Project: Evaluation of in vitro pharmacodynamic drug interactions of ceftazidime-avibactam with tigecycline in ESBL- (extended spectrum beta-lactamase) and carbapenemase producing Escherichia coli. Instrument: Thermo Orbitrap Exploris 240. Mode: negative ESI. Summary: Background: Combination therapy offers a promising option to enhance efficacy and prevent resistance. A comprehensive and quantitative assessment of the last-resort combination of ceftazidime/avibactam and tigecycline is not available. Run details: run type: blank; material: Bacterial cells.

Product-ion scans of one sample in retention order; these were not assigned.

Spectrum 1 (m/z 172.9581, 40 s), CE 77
51.446   53
73.515   46
75.440   49
76.970   310
105.201   53
154.948   999

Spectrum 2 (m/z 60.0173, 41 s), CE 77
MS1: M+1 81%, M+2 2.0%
59.986   8
60.017   999

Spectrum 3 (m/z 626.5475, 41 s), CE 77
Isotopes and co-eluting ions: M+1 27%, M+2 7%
73.015   392
94.803   305
566.559   999

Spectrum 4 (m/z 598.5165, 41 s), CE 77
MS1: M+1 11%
150.687   572
151.439   677
153.651   596
153.768   526
538.533   999

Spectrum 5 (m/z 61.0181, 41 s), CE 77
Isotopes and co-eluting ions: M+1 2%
60.993   10
61.018   999

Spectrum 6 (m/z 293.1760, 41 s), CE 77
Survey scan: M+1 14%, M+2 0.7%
71.014   56
79.958   21
96.961   58
192.117   86
193.160   33
220.147   516
221.155   999
236.106   535
274.882   34
293.179   46

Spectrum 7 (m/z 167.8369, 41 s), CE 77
41.575   53
46.115   50
49.957   48
50.463   52
79.126   46
90.455   50
132.868   999
167.838   126

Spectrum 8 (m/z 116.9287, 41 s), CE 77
55.362   28
68.209   22
95.407   24
99.926   339
116.929   999

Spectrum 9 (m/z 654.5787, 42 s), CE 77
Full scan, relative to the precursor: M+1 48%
88.995   949
315.363   999
619.601   950
619.734   910

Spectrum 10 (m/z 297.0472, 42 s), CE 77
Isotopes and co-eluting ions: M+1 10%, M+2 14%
59.967   374
74.991   659
149.009   999
154.195   110
264.985   747
281.017   403
297.048   858

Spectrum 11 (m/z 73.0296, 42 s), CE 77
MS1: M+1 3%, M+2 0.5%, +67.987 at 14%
73.030   999

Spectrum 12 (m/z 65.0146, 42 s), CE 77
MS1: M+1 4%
62.985   13
65.015   999

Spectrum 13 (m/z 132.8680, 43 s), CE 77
48.920   45
65.015   104
106.042   117
132.868   999

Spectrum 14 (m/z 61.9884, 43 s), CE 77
45.994   60
61.988   999

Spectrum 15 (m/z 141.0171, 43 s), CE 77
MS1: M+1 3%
59.014   999

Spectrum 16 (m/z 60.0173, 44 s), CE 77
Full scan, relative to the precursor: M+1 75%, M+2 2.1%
59.985   8
60.017   999

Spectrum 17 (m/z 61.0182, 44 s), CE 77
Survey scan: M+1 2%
60.993   9
61.018   999

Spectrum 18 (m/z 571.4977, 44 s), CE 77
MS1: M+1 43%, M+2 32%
160.070   911
316.224   952
319.188   805
349.960   805
373.097   919
488.922   999

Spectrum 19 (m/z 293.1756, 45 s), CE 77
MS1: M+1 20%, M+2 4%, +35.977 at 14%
71.014   47
79.957   272
95.952   55
96.960   872
192.115   54
193.160   22
220.147   424
221.155   814
236.106   563
293.180   999

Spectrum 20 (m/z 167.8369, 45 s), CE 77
55.328   57
66.596   56
96.382   70
132.868   999
158.284   63
167.837   140

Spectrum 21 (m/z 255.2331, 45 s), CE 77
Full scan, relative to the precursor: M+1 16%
255.233   999
255.304   8

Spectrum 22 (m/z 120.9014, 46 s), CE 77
60.939   219
84.028   165
120.902   999

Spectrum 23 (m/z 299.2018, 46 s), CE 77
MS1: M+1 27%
57.005   7
59.967   8
74.991   16
150.989   16
185.011   8
282.994   43
299.202   999

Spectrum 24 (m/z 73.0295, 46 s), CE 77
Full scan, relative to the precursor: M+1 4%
73.030   999

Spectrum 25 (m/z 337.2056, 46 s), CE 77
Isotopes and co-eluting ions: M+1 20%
59.014   97
79.957   342
83.935   37
95.952   128
96.960   751
115.108   34
123.950   34
255.233   290
337.208   999

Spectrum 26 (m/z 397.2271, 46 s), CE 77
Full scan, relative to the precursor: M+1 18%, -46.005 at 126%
79.957   391
81.035   26
83.050   86
95.952   82
96.960   660
119.050   32
122.975   39
152.982   23
183.012   26
301.216   88
339.200   341
341.969   25
351.362   31
397.227   999

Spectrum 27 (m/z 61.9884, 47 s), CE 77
45.994   65
61.988   999

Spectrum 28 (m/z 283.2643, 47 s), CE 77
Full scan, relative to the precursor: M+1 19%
283.185   6
283.198   5
283.264   999
283.347   6

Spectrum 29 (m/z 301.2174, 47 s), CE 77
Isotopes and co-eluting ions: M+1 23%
301.218   999

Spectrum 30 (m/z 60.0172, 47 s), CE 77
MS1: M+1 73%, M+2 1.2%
59.014   5
59.985   5
60.017   999

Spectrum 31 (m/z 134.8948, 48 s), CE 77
89.933   22
99.926   133
134.895   999

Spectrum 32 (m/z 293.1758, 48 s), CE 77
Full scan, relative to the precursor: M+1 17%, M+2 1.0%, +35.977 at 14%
71.014   67
79.958   82
96.960   280
192.115   67
193.160   29
220.147   503
221.155   999
236.106   687
249.186   29
293.179   360

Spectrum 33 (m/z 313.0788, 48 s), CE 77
59.968   232
74.991   485
79.957   71
81.953   244
81.961   61
91.022   999
119.051   94
185.009   272
186.017   70
215.116   61
223.029   80
230.761   72
267.268   74

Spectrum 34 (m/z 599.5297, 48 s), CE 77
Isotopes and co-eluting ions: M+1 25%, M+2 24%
125.098   999
134.005   712
294.180   717
370.729   739

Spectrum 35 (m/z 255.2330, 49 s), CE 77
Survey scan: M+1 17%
255.233   999

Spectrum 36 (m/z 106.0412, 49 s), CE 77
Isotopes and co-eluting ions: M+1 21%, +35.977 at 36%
41.015   320
64.019   43
65.015   60
106.041   999

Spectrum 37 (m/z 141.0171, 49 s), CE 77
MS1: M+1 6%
59.014   999
131.993   29

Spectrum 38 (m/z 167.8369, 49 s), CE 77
51.695   59
54.485   55
78.070   49
132.868   999
167.837   88

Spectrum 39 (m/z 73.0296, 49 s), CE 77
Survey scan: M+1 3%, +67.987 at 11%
73.030   999

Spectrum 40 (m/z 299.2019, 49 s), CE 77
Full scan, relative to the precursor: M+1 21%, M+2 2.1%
59.014   21
253.254   35
255.965   14
282.995   54
299.202   999

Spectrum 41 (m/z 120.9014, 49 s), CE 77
78.967   172
120.902   999

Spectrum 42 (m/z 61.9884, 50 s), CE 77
45.994   71
61.988   999

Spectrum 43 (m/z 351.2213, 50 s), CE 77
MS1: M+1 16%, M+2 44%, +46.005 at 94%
58.044   293
68.070   251
255.233   999
293.169   340

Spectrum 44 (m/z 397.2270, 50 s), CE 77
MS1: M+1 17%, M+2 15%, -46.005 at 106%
61.903   52
79.957   328
83.051   156
89.093   54
95.953   95
96.960   604
153.981   56
268.108   65
301.216   135
339.201   215
397.227   999

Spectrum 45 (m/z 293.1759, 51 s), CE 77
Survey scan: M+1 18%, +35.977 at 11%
71.014   56
79.957   29
96.960   81
136.090   60
192.116   131
193.160   227
220.147   455
221.155   999
236.106   659
249.187   104
293.178   137

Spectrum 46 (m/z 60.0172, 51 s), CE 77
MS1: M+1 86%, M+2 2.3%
60.017   999

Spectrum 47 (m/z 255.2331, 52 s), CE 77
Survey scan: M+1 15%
255.233   999

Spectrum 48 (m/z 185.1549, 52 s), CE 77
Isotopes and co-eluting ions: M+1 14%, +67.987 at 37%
104.654   64
185.155   999

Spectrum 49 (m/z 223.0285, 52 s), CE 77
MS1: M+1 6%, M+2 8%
59.967   148
74.991   295
93.874   15
149.010   81
206.999   51
223.029   999

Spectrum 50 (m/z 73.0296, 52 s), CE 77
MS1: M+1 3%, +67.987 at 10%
73.030   999

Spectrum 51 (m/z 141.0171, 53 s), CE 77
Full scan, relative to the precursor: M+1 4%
59.014   999
